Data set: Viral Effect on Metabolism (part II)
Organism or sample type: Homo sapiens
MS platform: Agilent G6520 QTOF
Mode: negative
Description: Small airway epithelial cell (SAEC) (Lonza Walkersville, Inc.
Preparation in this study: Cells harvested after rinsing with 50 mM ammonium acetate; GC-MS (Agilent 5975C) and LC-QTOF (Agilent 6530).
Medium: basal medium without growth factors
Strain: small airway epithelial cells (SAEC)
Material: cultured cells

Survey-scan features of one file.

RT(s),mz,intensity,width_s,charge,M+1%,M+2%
624,733.409,1.0e3,34,-,-,-
624,820.449,1.0e3,31,-,-,-
625,435.123,2.4e3,46,-,-,-
625,1013.144,2.4e3,18,-,-,-
625,357.039,2.4e3,24,-,-,-
625,991.164,2.3e3,20,1,38,-
625,717.399,1.9e3,38,-,-,-
625,1035.125,1.8e3,15,-,-,-
625,663.376,1.7e3,36,-,-,-
625,587.085,1.6e3,46,-,-,-
625,441.037,1.5e3,28,-,-,-
625,676.354,1.4e3,28,-,-,-
625,718.391,1.4e3,35,-,-,-
625,692.159,1.4e3,37,-,-,-
625,670.359,1.3e3,35,-,-,-
625,672.371,1.3e3,37,-,-,-
625,930.241,1.2e3,7,-,-,-
625,707.000,1.2e3,26,-,-,-
625,923.155,1.2e3,12,-,-,-
625,315.045,1.1e3,16,-,-,-
625,866.217,1.0e3,10,-,-,-
626,641.091,1.8e3,24,-,-,-
626,367.037,1.6e3,25,-,-,-
626,813.082,1.4e3,14,-,-,-
626,703.382,1.2e3,31,-,-,-
626,715.408,1.2e3,20,-,-,-
626,548.215,1.0e3,23,-,-,-
627,863.491,3.2e3,37,1,55,-
627,731.407,2.2e3,35,1,66,-
627,688.371,2.1e3,35,-,-,-
627,865.469,1.9e3,36,1,62,52
627,569.029,1.8e3,19,-,-,-
627,729.103,1.8e3,37,-,-,-
627,691.382,1.6e3,37,-,-,-
627,745.419,1.6e3,30,1,67,69
627,776.147,1.4e3,11,-,-,-
627,769.035,1.2e3,7,-,-,-
627,798.120,1.1e3,9,-,-,-
627,493.120,1.1e3,20,-,-,-
627,705.062,1.0e3,8,-,-,-
627,747.056,1.0e3,7,-,-,-
628,518.184,2.4e3,42,-,-,-
628,837.476,2.2e3,36,1,59,-
628,313.080,1.9e3,42,-,-,-
628,719.397,1.8e3,33,1,55,-
628,633.298,1.7e3,18,-,-,-
628,647.344,1.5e3,37,-,-,-
628,399.028,1.4e3,17,-,-,-
628,365.265,1.3e3,68,-,-,-
629,793.055,3.2e3,12,1,29,29
629,419.052,2.8e3,43,-,-,-
629,357.035,2.2e3,12,-,-,-
629,527.145,2.0e3,23,-,-,-
629,538.043,1.6e3,19,-,-,-
629,592.981,1.5e3,12,-,-,-
629,866.455,1.4e3,39,-,-,-
629,286.102,1.3e3,55,-,-,-
629,463.063,1.3e3,12,-,-,-
629,561.128,1.1e3,17,-,-,-
629,523.030,1.1e3,12,-,-,-
629,798.128,1.1e3,10,-,-,-
629,562.252,1.0e3,27,-,-,-
629,705.052,1.0e3,9,3,186,-
630,590.254,2.6e3,39,-,-,-
630,704.371,2.6e3,34,-,-,-
630,553.003,2.5e3,18,-,-,-
630,422.995,2.2e3,25,-,-,-
630,516.063,2.1e3,13,-,-,-
630,195.083,2.1e3,41,-,-,-
630,527.152,1.9e3,19,-,-,-
630,674.360,1.5e3,23,1,54,-
630,671.067,1.4e3,42,-,-,-
630,964.995,1.0e3,8,-,-,-
630,660.337,1.0e3,11,-,-,-
631,690.389,2.0e3,30,-,-,-
631,611.045,1.8e3,19,-,-,-
631,859.029,1.8e3,14,-,-,-
631,178.057,1.5e3,57,-,-,-
631,421.014,1.4e3,30,-,-,-
631,616.958,1.2e3,20,-,-,-
631,730.394,1.2e3,14,-,-,-
631,729.403,1.1e3,15,-,-,-
631,702.379,1.1e3,30,-,-,-
632,381.003,2.4e3,6,-,-,-
632,682.930,2.3e3,17,-,-,-
632,730.387,1.3e3,28,-,-,-
632,644.008,1.2e3,14,-,-,-
632,706.994,1.2e3,30,-,-,-
632,525.005,1.1e3,15,-,-,-
633,301.055,2.0e3,25,-,-,-
633,211.063,1.5e3,45,-,-,-
633,315.044,1.5e3,12,-,-,-
633,329.985,1.4e3,34,-,-,-
633,407.025,1.3e3,10,-,-,-
633,115.076,1.1e3,212,-,-,-
633,277.088,1.1e3,22,-,-,-
634,660.948,2.1e3,22,-,-,-
634,528.960,1.4e3,20,-,-,-
634,277.029,1.4e3,9,-,-,-
634,337.984,1.3e3,8,-,-,-
634,371.078,1.1e3,16,-,-,-
634,383.052,1.1e3,9,-,-,-
634,262.076,1.0e3,15,-,-,-
635,227.201,2.4e3,87,-,-,-
635,492.988,2.0e3,30,-,-,-
635,314.022,1.8e3,12,-,-,-
635,394.978,1.1e3,4,-,-,-
635,279.062,1.0e3,9,-,-,-
636,474.942,1.7e3,5,-,-,-
636,330.982,1.6e3,66,-,-,-
636,272.012,1.5e3,17,-,-,-
636,881.024,1.5e3,506,-,-,-
637,190.009,2.3e3,18,-,-,-
637,361.945,2.1e3,17,-,-,-
637,526.968,1.2e3,20,-,-,-
637,291.097,1.1e3,14,-,-,-
637,411.986,1.0e3,5,-,-,-
638,295.973,2.2e3,18,-,-,-
638,277.025,1.4e3,10,-,-,-
638,407.016,1.3e3,13,-,-,-
638,302.946,1.3e3,8,-,-,-
638,246.002,1.1e3,22,-,-,-
638,511.996,1.1e3,13,-,-,-
638,279.059,1.0e3,21,-,-,-
639,563.319,2.0e3,12,-,-,-
639,580.347,1.6e3,11,-,-,-
639,467.911,1.4e3,17,-,-,-
639,135.971,1.1e3,45,-,-,-
640,99.006,2.9e3,63,-,-,-
640,444.971,1.4e3,76,-,-,-
640,300.987,1.3e3,24,-,-,-
640,368.896,1.2e3,5,-,-,-
641,450.976,3.0e3,38,-,-,-
641,258.985,2.5e3,66,-,-,-
641,222.931,1.9e3,75,-,-,-
641,516.949,1.9e3,24,-,-,-
641,339.046,1.7e3,28,-,-,-
641,304.933,1.4e3,44,-,-,-
642,546.824,2.0e3,37,-,-,-
642,427.016,1.8e3,20,-,-,-
642,563.326,1.4e3,9,-,-,-
642,121.029,1.3e3,55,-,-,-
642,498.899,1.1e3,8,-,-,-
642,367.114,1.1e3,24,-,-,-
643,254.961,1.7e3,19,-,-,-
643,177.984,1.4e3,118,-,-,-
643,205.053,1.1e3,11,-,-,-
643,447.271,1.1e3,23,-,-,-
643,275.102,1.1e3,10,-,-,-
643,556.939,1.1e3,12,-,-,-
643,430.974,1.0e3,39,-,-,-
643,512.981,1.0e3,28,-,-,-
644,280.976,3.0e3,56,-,-,-
644,474.944,2.0e3,21,-,-,-
644,540.820,1.7e3,29,-,-,-
644,930.688,1.6e3,28,-,-,-
644,562.799,1.6e3,40,-,-,-
644,444.973,1.4e3,16,-,-,-
644,220.944,1.2e3,42,-,-,-
644,458.829,1.0e3,37,-,-,-
644,668.763,1.0e3,35,-,-,-
645,339.040,1.7e3,9,-,-,-
645,466.954,1.5e3,21,-,-,-
645,482.872,1.4e3,28,-,-,-
646,156.986,1.4e3,20,-,-,-
646,287.977,1.0e3,21,-,-,-
647,458.906,1.8e3,37,-,-,-
647,178.982,1.2e3,36,-,-,-
647,410.895,1.2e3,24,-,-,-
647,540.907,1.0e3,20,-,-,-
648,246.898,2.5e3,54,-,-,-
648,262.949,1.7e3,26,-,-,-
648,392.862,1.6e3,31,-,-,-
648,328.894,1.6e3,37,-,-,-
648,340.991,1.3e3,25,-,-,-
648,556.795,1.2e3,31,-,-,-
648,276.942,1.2e3,25,-,-,-
648,326.908,1.2e3,58,-,-,-
649,434.855,2.5e3,33,-,-,-
649,416.841,2.4e3,30,-,-,-
649,130.993,1.7e3,170,-,-,-
649,277.020,1.7e3,34,-,-,-
649,201.025,1.4e3,17,-,-,-
649,419.042,1.1e3,9,-,-,-
649,534.814,1.1e3,45,-,-,-
650,180.952,2.4e3,136,-,-,-
650,416.892,2.1e3,38,-,-,-
650,195.085,2.0e3,29,-,-,-
650,238.957,1.6e3,34,-,-,-
650,261.064,1.5e3,21,-,-,-
650,143.021,1.5e3,87,-,-,-
650,480.969,1.5e3,64,-,-,-
650,544.966,1.3e3,18,-,-,-
650,354.857,1.2e3,28,-,-,-
650,365.260,1.2e3,7,-,-,-
650,432.262,1.1e3,25,-,-,-
651,289.073,3.2e3,104,-,-,-
651,824.724,2.8e3,28,-,-,-
651,456.835,2.4e3,44,-,-,-
651,286.905,1.6e3,32,-,-,-
